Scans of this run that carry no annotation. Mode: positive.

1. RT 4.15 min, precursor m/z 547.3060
m/z,INTENSITY
87.0456,21.4
89.0606,41.6
124.0817,47.0
133.0848,72.7
155.1029,16.9
168.1085,24.7
177.1113,38.0
221.1363,22.3
256.1673,13.3
547.3102,100.0

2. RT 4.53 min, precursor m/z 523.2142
m/z,INTENSITY
89.0576,20.1
133.0849,19.7
159.1161,18.1
225.1458,17.7
225.8842,18.4
403.1692,20.7
463.1970,16.4
473.7110,15.1
521.3268,32.8
523.2098,100.0

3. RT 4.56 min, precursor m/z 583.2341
m/z,INTENSITY
89.0568,9.5
143.0896,16.7
255.1573,12.3
283.1277,11.1
401.1999,11.4
403.1703,10.2
463.1966,11.6
523.2260,15.3
580.3309,16.9
583.2377,100.0

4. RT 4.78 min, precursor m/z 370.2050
m/z,INTENSITY
95.0863,9.2
134.0051,12.7
173.1408,8.5
176.1501,8.5
231.1849,9.7
277.2255,13.0
291.1920,11.3
310.1873,9.4
324.1982,13.4
370.2083,100.0

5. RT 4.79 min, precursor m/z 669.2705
m/z,INTENSITY
133.0840,16.9
169.1185,14.5
227.1412,19.4
429.1895,10.8
439.1905,11.0
593.3231,10.8
609.2471,19.1
666.3780,13.2
667.3889,14.0
669.2794,100.0

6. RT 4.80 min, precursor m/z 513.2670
m/z,INTENSITY
109.1006,11.0
134.0972,11.6
135.1150,11.0
371.2359,11.0
443.2135,18.0
444.2184,11.3
457.2751,14.5
461.2261,15.4
511.2431,15.9
513.2619,100.0

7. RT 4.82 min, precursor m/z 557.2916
m/z,INTENSITY
117.0934,26.9
123.1198,9.6
133.0842,22.5
175.1358,17.2
222.1516,10.3
541.2927,9.8
541.4022,12.4
542.3935,9.0
555.2373,21.4
557.2914,100.0

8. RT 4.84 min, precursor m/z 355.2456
m/z,INTENSITY
97.0646,8.6
105.0694,4.9
119.0861,4.7
135.1116,4.7
147.0800,8.1
290.8934,5.7
322.7772,5.2
327.8340,7.8
353.2088,9.3
355.2455,100.0

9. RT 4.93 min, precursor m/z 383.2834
m/z,INTENSITY
171.1374,100.0
172.1418,10.9
365.2542,10.4
381.1862,4.2

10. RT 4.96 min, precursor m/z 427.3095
m/z,INTENSITY
171.1376,100.0
172.1416,11.9
409.2809,15.6
410.2797,4.9

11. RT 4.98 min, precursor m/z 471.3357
m/z,INTENSITY
89.0604,3.7
171.1379,100.0
172.1411,10.7
453.3062,16.5
454.3087,4.8
469.2085,4.5
471.3335,3.5

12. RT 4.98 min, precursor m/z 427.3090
m/z,INTENSITY
89.0599,3.7
171.1380,100.0
172.1418,10.8
409.2777,14.2
410.2821,4.9

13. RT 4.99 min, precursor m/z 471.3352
m/z,INTENSITY
89.0597,3.4
133.0869,3.1
171.1381,100.0
172.1419,8.3
453.3058,15.2
454.3074,5.1
471.3364,3.3

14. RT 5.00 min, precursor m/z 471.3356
m/z,INTENSITY
133.0861,3.5
171.1376,100.0
172.1411,13.5
453.3054,18.1
454.3102,4.2
471.3338,3.9

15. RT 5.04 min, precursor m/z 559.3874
m/z,INTENSITY
89.0598,4.9
133.0855,5.3
171.1381,100.0
172.1418,10.0
541.3571,16.6
542.3610,6.6
559.3891,12.4

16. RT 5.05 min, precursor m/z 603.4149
m/z,INTENSITY
89.0596,4.7
133.0856,6.4
171.1379,100.0
172.1417,12.9
177.1113,3.1
585.3853,23.6
586.3885,8.9
603.4148,27.8

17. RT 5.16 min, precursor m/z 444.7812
m/z,INTENSITY
89.0606,16.7
105.0685,7.8
119.0840,12.7
133.0868,8.4
171.1364,100.0
172.1409,15.8
232.1229,7.4
265.1714,11.8
321.2004,5.9
443.2654,10.2

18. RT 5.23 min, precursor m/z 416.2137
m/z,INTENSITY
107.0852,4.1
119.0855,100.0
120.0886,10.5
135.0793,26.1
281.1393,8.2

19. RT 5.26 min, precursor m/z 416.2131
m/z,INTENSITY
81.0335,4.2
117.0725,3.9
119.0856,100.0
120.0883,11.0
121.0928,5.2
135.0818,16.0
137.1319,3.6
182.1962,3.4
397.3084,3.4

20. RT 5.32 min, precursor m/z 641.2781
m/z,INTENSITY
199.1467,24.4
200.1509,11.4
259.1703,8.9
459.2325,8.9
521.2361,11.6
579.2772,9.5
581.2521,27.7
581.3018,8.7
639.2968,54.4
641.2804,100.0

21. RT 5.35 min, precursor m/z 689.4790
m/z,INTENSITY
133.0857,5.4
197.1323,5.4
271.2004,6.9
345.2408,100.0
346.2451,20.6
347.2477,5.8
357.1478,27.3
357.2708,3.8
358.1458,3.7
687.4348,8.2

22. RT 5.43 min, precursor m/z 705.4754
m/z,INTENSITY
163.1469,5.3
337.2541,4.7
355.2595,14.0
357.2767,100.0
358.2791,25.0
359.2744,3.9
373.2762,10.6
375.2875,5.7
376.2912,5.8
703.4211,5.0

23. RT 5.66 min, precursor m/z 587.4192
m/z,INTENSITY
89.0594,4.3
133.0856,5.6
199.1690,100.0
200.1726,14.0
569.3896,24.5
570.3942,7.8
587.4196,19.7

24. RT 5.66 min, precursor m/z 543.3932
m/z,INTENSITY
133.0856,3.9
199.1693,100.0
200.1730,11.7
525.3638,20.3
526.3669,6.0
543.3938,9.7

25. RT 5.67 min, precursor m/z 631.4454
m/z,INTENSITY
89.0600,4.6
133.0856,4.3
199.1695,100.0
200.1727,12.7
613.4142,18.5
614.4186,6.3
631.4455,27.8

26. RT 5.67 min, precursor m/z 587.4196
m/z,INTENSITY
89.0596,4.3
133.0857,4.4
199.1695,100.0
200.1731,11.6
569.3891,14.7
570.3918,5.1
587.4189,14.1

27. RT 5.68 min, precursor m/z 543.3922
m/z,INTENSITY
89.0597,3.9
133.0858,4.3
199.1693,100.0
200.1727,11.2
525.3622,16.4
526.3658,5.7
543.3945,6.8

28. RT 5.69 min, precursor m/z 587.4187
m/z,INTENSITY
89.0601,5.1
133.0858,6.3
177.1126,3.3
199.1693,100.0
200.1725,16.6
569.3898,17.1
570.3927,5.8
587.4202,14.0

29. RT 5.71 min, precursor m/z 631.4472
m/z,INTENSITY
89.0596,5.2
133.0851,5.6
199.1696,100.0
200.1717,14.5
613.4157,12.6
614.4186,3.9
631.4484,18.0

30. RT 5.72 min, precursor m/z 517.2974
m/z,INTENSITY
104.1063,17.0
121.0984,3.6
124.9995,9.5
184.0729,60.9
199.1708,7.5
258.1097,3.9
363.1608,4.1
395.2520,3.6
502.3329,6.0
517.2983,100.0

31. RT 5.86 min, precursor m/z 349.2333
m/z,INTENSITY
95.0844,32.0
96.0900,9.0
109.0991,8.7
151.1496,68.2
152.1499,8.7
211.1688,20.0
255.9651,7.2
271.1918,56.9
272.1931,12.9
349.2354,100.0

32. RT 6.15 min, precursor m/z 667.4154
m/z,INTENSITY
89.0592,75.9
133.0853,74.5
177.1126,52.1
221.1412,30.6
291.2313,21.5
451.2262,21.5
664.4524,21.8
665.4269,54.4
665.7604,45.3
667.4096,100.0

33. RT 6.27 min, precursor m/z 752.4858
m/z,INTENSITY
89.0597,2.9
133.0859,3.9
177.1121,2.1
227.2014,2.0
228.2026,1.9
551.3055,2.9
749.4495,4.5
749.9532,3.9
750.4545,2.2
752.4852,100.0

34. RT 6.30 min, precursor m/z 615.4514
m/z,INTENSITY
89.0600,5.3
133.0858,7.5
177.1124,4.0
227.2009,100.0
228.2042,15.0
597.4216,19.6
598.4236,5.9
615.4520,20.9

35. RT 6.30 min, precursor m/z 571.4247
m/z,INTENSITY
89.0596,4.6
133.0865,4.5
227.2010,100.0
228.2046,14.8
553.3960,15.5
554.3978,4.8
571.4252,9.5

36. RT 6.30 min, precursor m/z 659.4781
m/z,INTENSITY
89.0600,6.3
133.0858,7.4
177.1128,3.4
227.2010,100.0
228.2044,16.0
641.4487,12.0
642.4511,4.2
659.4782,20.2

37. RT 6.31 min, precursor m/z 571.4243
m/z,INTENSITY
89.0599,4.4
133.0858,4.8
227.2007,100.0
228.2036,15.4
553.3943,14.7
554.3981,4.5
571.4240,8.7

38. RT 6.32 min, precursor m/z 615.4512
m/z,INTENSITY
89.0594,4.3
133.0856,5.8
227.2006,100.0
228.2041,15.5
597.4216,11.3
598.4229,3.6
615.4517,13.9

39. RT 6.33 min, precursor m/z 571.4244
m/z,INTENSITY
89.0596,3.4
133.0855,5.0
227.2008,100.0
228.2041,15.2
553.3954,14.5
554.3978,5.1
571.4252,9.7

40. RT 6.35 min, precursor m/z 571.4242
m/z,INTENSITY
89.0594,4.2
133.0858,5.1
227.2007,100.0
228.2038,16.2
553.3934,16.8
554.3981,4.7
571.4241,9.7

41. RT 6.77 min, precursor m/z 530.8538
m/z,INTENSITY
89.0585,8.8
133.0852,17.4
177.1123,8.0
188.1045,8.2
231.2142,10.6
255.2315,100.0
256.2372,33.3
293.1945,7.1
513.3417,7.3
529.3346,33.7

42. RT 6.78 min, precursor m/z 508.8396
m/z,INTENSITY
85.1009,7.7
89.0584,6.2
133.0849,11.3
177.1116,15.4
227.2005,18.4
255.2312,100.0
256.2347,25.3
447.2678,6.1
506.3165,10.2
507.2928,27.0

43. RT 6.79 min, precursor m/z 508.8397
m/z,INTENSITY
89.0599,14.6
133.0845,12.0
177.1112,6.1
188.1041,7.4
227.1981,18.0
255.2324,100.0
256.2351,24.9
447.2814,6.7
506.3214,5.1
507.2938,22.3

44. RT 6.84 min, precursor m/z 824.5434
m/z,INTENSITY
255.2311,3.4
256.2370,3.8
257.2395,1.5
595.3315,1.7
820.5888,3.9
821.5897,1.4
824.5435,100.0

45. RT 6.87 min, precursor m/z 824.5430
m/z,INTENSITY
255.2316,3.8
256.2373,3.3
595.3341,1.9
820.5916,3.7
824.5439,100.0

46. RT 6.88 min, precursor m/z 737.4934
m/z,INTENSITY
735.4873,100.0
737.4937,10.1

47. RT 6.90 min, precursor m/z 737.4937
m/z,INTENSITY
735.4868,100.0
737.4940,10.1

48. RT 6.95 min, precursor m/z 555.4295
m/z,INTENSITY
255.2319,100.0
256.2358,16.9
537.3998,14.7
538.4036,4.4
555.4288,6.9

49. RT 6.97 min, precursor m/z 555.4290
m/z,INTENSITY
255.2316,100.0
256.2354,17.5
537.4002,17.1
538.4055,5.5
555.4307,7.9

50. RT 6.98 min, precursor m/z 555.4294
m/z,INTENSITY
255.2319,100.0
256.2353,18.1
537.3992,14.7
538.4043,4.7
555.4294,6.8

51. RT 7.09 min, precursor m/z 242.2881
m/z,INTENSITY
85.1014,3.3
86.1044,2.1
127.1471,1.3
130.0782,1.3
199.1395,0.9
207.9510,1.5
242.2844,100.0

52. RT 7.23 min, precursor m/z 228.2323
m/z,INTENSITY
148.0905,7.0
166.9687,10.6
183.1270,13.5
189.1138,5.4
199.0555,10.6
201.1647,5.8
228.2293,100.0

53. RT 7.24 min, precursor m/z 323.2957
m/z,INTENSITY
95.0876,7.9
97.1003,7.0
108.0962,10.7
114.0879,6.4
119.0864,8.5
151.1427,10.1
197.1163,8.8
231.1329,7.0
241.2107,8.2
323.2908,100.0

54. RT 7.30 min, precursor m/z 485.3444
m/z,INTENSITY
81.0717,7.3
89.0615,8.2
133.0857,6.7
166.0891,6.3
313.2794,9.3
317.2529,5.6
336.1824,6.7
339.1745,5.1
441.3661,6.3
485.3421,100.0

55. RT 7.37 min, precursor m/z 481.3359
m/z,INTENSITY
89.0598,24.2
131.0707,4.6
133.0854,20.0
177.1111,11.5
221.1393,5.6
283.2627,100.0
284.2668,23.2
479.3335,16.5

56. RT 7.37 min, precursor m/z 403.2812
m/z,INTENSITY
97.0588,4.9
108.9870,4.1
109.0641,17.3
271.2068,4.4
296.2864,4.2
366.3422,4.8
383.3264,5.4
401.2631,6.5
401.3437,52.8
403.2823,100.0

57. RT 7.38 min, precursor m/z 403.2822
m/z,INTENSITY
97.0658,5.3
109.0643,4.5
109.1001,1.4
121.1054,1.2
123.0826,2.4
343.3008,1.3
383.3313,1.7
384.3310,1.9
401.3418,34.4
403.2809,100.0

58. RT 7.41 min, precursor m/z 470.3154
m/z,INTENSITY
89.0596,7.3
133.0845,13.8
144.0767,7.2
205.0948,11.4
239.2320,9.8
283.2631,100.0
284.2644,27.7
467.3101,10.0
467.8063,6.9
470.3217,16.2

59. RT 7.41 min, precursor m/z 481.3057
m/z,INTENSITY
87.0434,3.3
89.0602,16.0
102.0678,6.5
133.0840,17.0
177.1117,6.5
239.2413,5.6
283.2632,89.2
284.2667,11.4
479.3311,14.3
481.3083,100.0

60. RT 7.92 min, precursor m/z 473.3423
m/z,INTENSITY
89.0594,20.1
131.0691,7.6
133.0847,15.9
171.1393,20.8
177.1117,9.9
199.1687,16.6
227.2015,13.8
311.2928,100.0
312.2950,13.0
471.3409,9.9

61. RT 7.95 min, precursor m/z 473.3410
m/z,INTENSITY
89.0594,24.6
95.0872,6.8
133.0869,35.3
155.1005,7.3
171.1378,13.7
177.1135,20.9
311.2953,100.0
312.2970,38.4
313.3008,6.0
471.3435,9.4

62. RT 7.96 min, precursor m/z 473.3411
m/z,INTENSITY
89.0601,23.6
131.0713,8.4
133.0851,31.0
143.1031,6.1
177.1127,15.6
178.1159,7.6
227.2001,12.7
267.2627,7.4
311.2953,100.0
312.2962,20.0

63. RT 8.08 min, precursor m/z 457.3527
m/z,INTENSITY
89.0573,9.4
95.0878,9.4
283.2596,21.6
306.3468,9.7
311.2505,12.5
311.2910,100.0
312.2990,28.0
401.3123,8.9
454.3170,10.2
457.3562,96.4

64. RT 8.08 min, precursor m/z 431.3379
m/z,INTENSITY
120.0788,10.4
137.0977,4.4
165.0895,42.5
166.0959,7.6
191.1769,3.5
269.2298,4.3
283.2671,11.6
311.2933,100.0
312.2985,38.7
429.3315,6.4

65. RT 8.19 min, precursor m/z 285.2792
m/z,INTENSITY
75.0431,9.3
91.0689,8.7
115.1121,9.3
121.0878,9.0
153.1233,10.3
171.1344,9.3
199.1665,11.5
220.2026,10.0
278.9720,9.7
285.2811,100.0

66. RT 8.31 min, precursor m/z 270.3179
m/z,INTENSITY
81.0684,8.4
85.0644,5.7
109.1013,4.1
156.0116,7.1
164.1549,5.9
219.8958,7.1
228.0944,5.7
270.3165,100.0

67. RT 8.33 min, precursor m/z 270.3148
m/z,INTENSITY
137.1339,7.4
165.0884,6.3
270.3182,100.0

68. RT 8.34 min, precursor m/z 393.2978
m/z,INTENSITY
104.0201,3.8
123.0909,3.7
148.0388,3.7
163.1495,6.1
171.1147,4.2
253.1959,3.7
301.3055,3.8
349.2720,3.9
391.2999,21.9
393.2957,100.0

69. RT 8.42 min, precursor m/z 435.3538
m/z,INTENSITY
98.9838,100.0
116.9921,17.2
151.0803,10.2
191.1057,12.1
194.9982,9.7
374.3329,9.1
393.3099,10.9
394.2978,10.7
433.2947,24.4
433.3685,18.3

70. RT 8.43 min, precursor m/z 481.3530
m/z,INTENSITY
87.0452,7.8
111.1178,3.1
143.0234,3.4
161.1349,3.2
163.0954,2.6
226.2246,3.8
305.3272,2.9
345.3208,3.3
389.3844,2.8
481.3500,100.0

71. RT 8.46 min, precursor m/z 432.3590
m/z,INTENSITY
98.9835,34.5
109.0976,6.1
116.9953,8.3
151.0777,10.8
164.0822,29.9
189.0926,14.3
190.0962,8.8
191.1062,93.5
192.1107,6.4
432.3600,100.0

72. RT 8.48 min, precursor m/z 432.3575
m/z,INTENSITY
98.9833,21.6
151.0726,14.9
164.0804,13.6
165.0928,25.4
189.0905,29.6
190.0943,13.6
191.1076,100.0
192.1096,17.5
194.9962,10.5
432.3572,74.8

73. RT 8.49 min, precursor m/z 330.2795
m/z,INTENSITY
118.0709,7.7
187.1084,7.4
205.1031,8.1
230.1537,7.1
284.1448,10.1
286.1750,8.4
288.3178,7.1
314.2522,16.2
315.2601,8.1
330.2792,100.0

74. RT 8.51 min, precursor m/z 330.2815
m/z,INTENSITY
167.1479,6.2
170.1044,7.2
198.1416,6.5
201.1668,7.2
213.1729,8.6
259.8474,7.2
300.2293,12.5
315.2675,9.8
328.3215,6.5
330.2795,100.0

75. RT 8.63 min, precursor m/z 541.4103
m/z,INTENSITY
117.0987,4.6
142.0263,5.4
165.1655,3.4
199.1737,5.0
227.1968,11.6
282.2801,6.9
283.2830,5.0
355.3170,3.5
401.2502,3.3
541.4068,100.0

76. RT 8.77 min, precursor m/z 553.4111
m/z,INTENSITY
87.0457,2.8
133.0856,2.5
227.1992,2.4
282.2845,2.2
311.2936,6.6
339.3222,3.8
434.4179,1.7
551.3921,6.3
551.4956,1.7
553.4070,100.0

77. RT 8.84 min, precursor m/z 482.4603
m/z,INTENSITY
87.0422,18.4
123.1170,9.1
208.2089,11.3
264.2684,100.0
266.2823,11.8
446.4500,9.9
464.3480,10.7
464.4417,34.9
465.4509,23.4
480.5494,15.4

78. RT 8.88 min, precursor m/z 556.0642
m/z,INTENSITY
117.0920,32.2
133.0995,26.1
175.1324,23.3
186.1222,34.6
227.2002,28.0
233.1728,18.8
357.2805,48.5
358.2746,22.1
553.4040,100.0
554.4098,43.1

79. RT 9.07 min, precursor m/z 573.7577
m/z,INTENSITY
81.0308,30.0
117.0897,38.6
118.0952,20.5
160.9208,18.1
175.1315,100.0
204.1581,18.1
215.1487,25.6
227.2021,33.1
255.1639,18.4
291.2200,30.0

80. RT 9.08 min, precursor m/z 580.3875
m/z,INTENSITY
117.0911,21.8
118.0945,20.8
161.1319,20.1
186.1233,19.0
227.2038,40.5
255.2317,40.5
277.2117,36.7
577.4733,23.9
577.9090,24.9
580.3906,100.0

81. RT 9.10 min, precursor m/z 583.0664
m/z,INTENSITY
81.0289,20.5
117.0920,13.5
157.1186,12.8
175.1355,19.2
217.0234,12.8
227.2068,17.7
233.1668,13.5
564.5383,17.9
580.3859,92.3
580.8923,100.0

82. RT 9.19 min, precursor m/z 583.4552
m/z,INTENSITY
283.2651,3.1
581.4404,100.0
583.4519,47.1

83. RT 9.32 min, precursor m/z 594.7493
m/z,INTENSITY
81.0330,28.1
101.0994,13.9
117.0899,100.0
173.1143,19.3
175.1328,55.6
186.1234,58.0
215.1430,35.3
233.1733,23.4
244.1628,28.5
592.2698,14.6

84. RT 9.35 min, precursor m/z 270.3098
m/z,INTENSITY
107.9619,78.6
202.1439,78.6
227.2674,100.0

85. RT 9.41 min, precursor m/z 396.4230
m/z,INTENSITY
97.0651,5.3
125.1303,2.9
128.0623,2.5
144.1374,2.1
158.1099,2.3
229.2331,2.2
241.1626,2.1
394.3455,3.0
394.4086,2.9
396.4214,100.0

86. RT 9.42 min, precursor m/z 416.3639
m/z,INTENSITY
123.0817,3.5
135.0811,5.5
150.0667,12.4
151.0752,92.0
152.0816,11.1
164.0835,3.6
177.0905,12.8
191.1057,13.2
205.1211,6.0
416.3643,100.0

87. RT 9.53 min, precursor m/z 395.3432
m/z,INTENSITY
174.1120,16.0
187.1229,26.3
199.1300,7.7
212.1426,8.9
214.1324,8.0
235.1492,7.4
309.1988,6.6
380.3149,9.4
393.2075,22.6
395.3388,100.0

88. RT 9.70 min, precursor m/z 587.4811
m/z,INTENSITY
165.1276,5.9
199.1644,8.3
227.2014,100.0
228.2048,8.5
247.1997,5.9
255.2322,65.0
256.2366,27.6
311.2964,10.9
396.3825,5.7
585.3925,11.8

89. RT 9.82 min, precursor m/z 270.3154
m/z,INTENSITY
113.1317,4.6
139.1450,4.8
141.1693,6.7
149.0903,5.5
268.2797,6.8
270.3192,100.0

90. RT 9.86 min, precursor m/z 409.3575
m/z,INTENSITY
125.1375,13.6
157.0959,9.3
186.1121,9.3
187.1236,25.6
213.1474,11.0
217.1874,14.0
235.2477,12.6
395.3448,11.0
407.4030,10.0
409.3586,100.0

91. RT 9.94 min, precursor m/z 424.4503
m/z,INTENSITY
185.1249,5.7
255.2133,4.7
256.2644,7.4
283.2269,4.7
381.3340,4.7
422.2072,4.9
422.3675,5.7
424.4542,100.0

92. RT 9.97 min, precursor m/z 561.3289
m/z,INTENSITY
81.0706,6.9
125.0936,4.8
225.1821,6.0
252.2677,8.5
264.2670,34.2
282.2797,14.8
515.3107,4.8
546.5205,19.8
559.3806,100.0
561.3240,95.8

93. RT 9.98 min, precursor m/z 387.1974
m/z,INTENSITY
109.0614,6.6
119.0812,5.7
173.1073,5.5
207.2153,7.3
341.1946,21.7
342.2041,9.4
385.2554,10.1
385.2877,8.5
385.3542,6.0
387.1996,100.0

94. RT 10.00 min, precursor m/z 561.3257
m/z,INTENSITY
177.1664,6.1
252.2726,9.9
262.2504,10.0
264.2671,100.0
265.2749,10.4
515.3274,11.9
528.5123,6.0
546.5286,63.4
559.3791,40.4
561.3187,60.4

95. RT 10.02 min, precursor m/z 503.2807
m/z,INTENSITY
83.0834,7.7
145.1213,7.5
411.2705,4.7
446.3756,5.8
457.2733,31.8
459.2728,8.6
499.0902,4.7
500.4842,10.8
501.3493,16.3
503.2855,100.0

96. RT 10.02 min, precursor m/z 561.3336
m/z,INTENSITY
197.0861,10.2
252.2683,25.4
264.2696,100.0
265.2696,12.9
282.2865,30.3
515.3161,16.6
546.5296,50.5
547.5305,15.6
559.3834,78.6
559.5033,19.8

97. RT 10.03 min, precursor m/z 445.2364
m/z,INTENSITY
120.0119,4.9
167.0696,9.5
175.1337,5.6
316.2344,9.3
399.2444,13.4
427.3386,5.4
443.2650,7.3
443.3025,12.9
443.3347,32.4
445.2426,100.0

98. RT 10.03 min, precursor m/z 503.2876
m/z,INTENSITY
91.0564,4.5
134.0596,5.1
354.2357,5.8
445.1935,8.5
445.3365,8.5
457.2402,6.6
457.2781,14.7
458.2779,18.2
483.3523,5.3
503.2833,100.0

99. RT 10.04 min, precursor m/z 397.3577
m/z,INTENSITY
159.0872,9.6
185.1356,10.8
186.1198,15.3
187.1241,58.3
213.1490,9.6
261.2199,9.6
338.1107,9.2
354.2308,9.9
382.3319,13.4
397.3603,100.0

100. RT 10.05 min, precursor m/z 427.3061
m/z,INTENSITY
90.9728,6.7
144.1368,8.1
156.0899,9.6
165.0915,31.1
201.2143,7.8
229.1924,7.0
249.2549,9.3
424.4418,9.9
425.4551,16.3
427.3015,100.0

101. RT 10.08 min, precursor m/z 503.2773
m/z,INTENSITY
83.0865,9.2
127.0800,8.1
133.0851,7.3
190.8922,6.3
328.8359,9.7
415.2004,6.3
444.2224,6.6
457.2734,16.3
501.3452,14.2
503.2777,100.0

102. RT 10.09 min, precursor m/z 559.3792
m/z,INTENSITY
89.0608,9.7
206.1353,8.8
269.1476,10.2
401.2248,10.8
457.2678,8.3
469.3192,13.3
473.9580,10.8
515.3177,13.8
557.3881,27.1
559.3843,100.0

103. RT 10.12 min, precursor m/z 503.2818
m/z,INTENSITY
109.0971,6.8
121.1080,10.7
165.0889,5.7
311.2978,10.4
370.3334,5.4
437.9695,4.8
457.2834,36.6
501.3684,7.1
501.4063,14.0
503.2836,100.0

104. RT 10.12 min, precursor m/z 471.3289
m/z,INTENSITY
293.1330,5.6
360.2729,6.2
369.1572,5.1
408.2508,9.9
451.3424,7.8
468.4320,8.9
469.3393,6.7
469.4034,7.0
469.4502,9.4
471.3339,100.0

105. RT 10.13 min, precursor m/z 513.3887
m/z,INTENSITY
89.0605,14.7
209.0762,16.2
209.1906,11.3
227.1989,15.7
326.0992,12.3
429.1871,17.7
460.0840,19.1
511.3960,17.7
511.4493,12.3
513.3848,100.0

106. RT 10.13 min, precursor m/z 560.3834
m/z,INTENSITY
79.0539,10.7
185.0975,12.7
282.2772,11.9
306.0969,10.2
503.3227,11.1
515.3127,28.3
516.3188,9.8
557.3486,11.1
558.3884,11.1
560.3800,100.0

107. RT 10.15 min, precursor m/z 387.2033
m/z,INTENSITY
111.1157,3.9
131.0865,4.6
221.2350,3.7
302.2896,3.7
321.1427,5.2
329.1590,3.6
341.1940,6.4
385.2572,16.3
385.2999,3.7
387.1982,100.0

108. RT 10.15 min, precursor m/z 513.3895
m/z,INTENSITY
88.0666,56.8
133.0890,90.9
181.1934,50.0
185.0984,47.7
193.9860,54.6
265.2561,81.9
266.2613,45.4
275.2716,75.0
284.2622,100.0
493.3442,61.4

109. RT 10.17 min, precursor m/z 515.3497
m/z,INTENSITY
177.0846,8.7
188.2079,10.4
256.2716,8.4
257.2736,11.5
350.0663,7.3
457.3266,6.7
467.3957,7.0
513.3905,31.5
513.5051,9.8
515.3531,100.0

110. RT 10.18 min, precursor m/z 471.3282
m/z,INTENSITY
108.0871,6.7
111.1150,5.5
243.2133,6.5
413.0424,5.7
426.3372,4.5
427.2650,7.4
428.4155,9.4
468.4509,5.2
469.4375,5.7
471.3299,100.0

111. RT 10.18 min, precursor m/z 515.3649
m/z,INTENSITY
147.0376,19.2
148.0412,8.7
156.0707,8.4
158.0950,8.2
320.3106,7.9
429.3738,8.4
474.9225,12.6
512.5057,11.1
513.3859,16.6
515.3589,100.0

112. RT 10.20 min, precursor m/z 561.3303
m/z,INTENSITY
162.9036,4.4
175.0916,4.7
253.1246,5.5
515.3180,5.8
517.3547,4.7
546.5232,5.1
558.4274,6.7
559.3827,69.3
559.5153,13.3
561.3287,100.0

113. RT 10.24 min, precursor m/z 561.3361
m/z,INTENSITY
282.2796,6.0
332.2532,6.0
363.1674,6.0
513.3636,12.9
515.3180,20.0
558.7858,8.8
559.2931,6.0
559.3770,100.0
559.4747,10.2
559.5388,11.4

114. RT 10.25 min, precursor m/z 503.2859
m/z,INTENSITY
87.0456,6.3
252.1499,8.8
401.2562,7.4
457.2752,13.4
497.6621,9.4
500.3258,5.7
501.2255,6.6
501.2607,5.4
501.3421,8.5
503.2836,100.0

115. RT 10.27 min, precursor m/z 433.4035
m/z,INTENSITY
85.0304,17.7
91.0531,4.3
98.9834,28.0
116.9908,4.2
133.0856,5.5
308.1824,4.3
378.3489,5.0
431.2487,5.7
431.4012,4.3
433.4075,100.0

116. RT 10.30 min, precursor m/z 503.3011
m/z,INTENSITY
147.0395,61.7
238.1520,46.7
287.1666,45.0
288.1629,35.0
306.3210,31.7
399.2235,78.3
444.3606,43.3
457.2580,53.4
458.2748,33.3
501.3466,100.0

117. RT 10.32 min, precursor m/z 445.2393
m/z,INTENSITY
357.1542,9.2
383.1379,7.3
397.2138,4.7
399.2300,12.8
437.2604,3.7
443.1219,4.3
443.2273,4.1
443.3006,16.9
443.3347,8.1
445.2440,100.0

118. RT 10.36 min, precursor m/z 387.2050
m/z,INTENSITY
203.1041,29.5
341.1940,64.8
385.2086,20.5
385.2552,100.0

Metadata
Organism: Homo sapiens
Instrument: maXis
Study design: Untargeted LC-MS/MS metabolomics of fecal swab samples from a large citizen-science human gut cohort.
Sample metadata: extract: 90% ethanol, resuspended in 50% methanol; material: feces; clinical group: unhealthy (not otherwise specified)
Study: AmericanGut3K dataset
Accession: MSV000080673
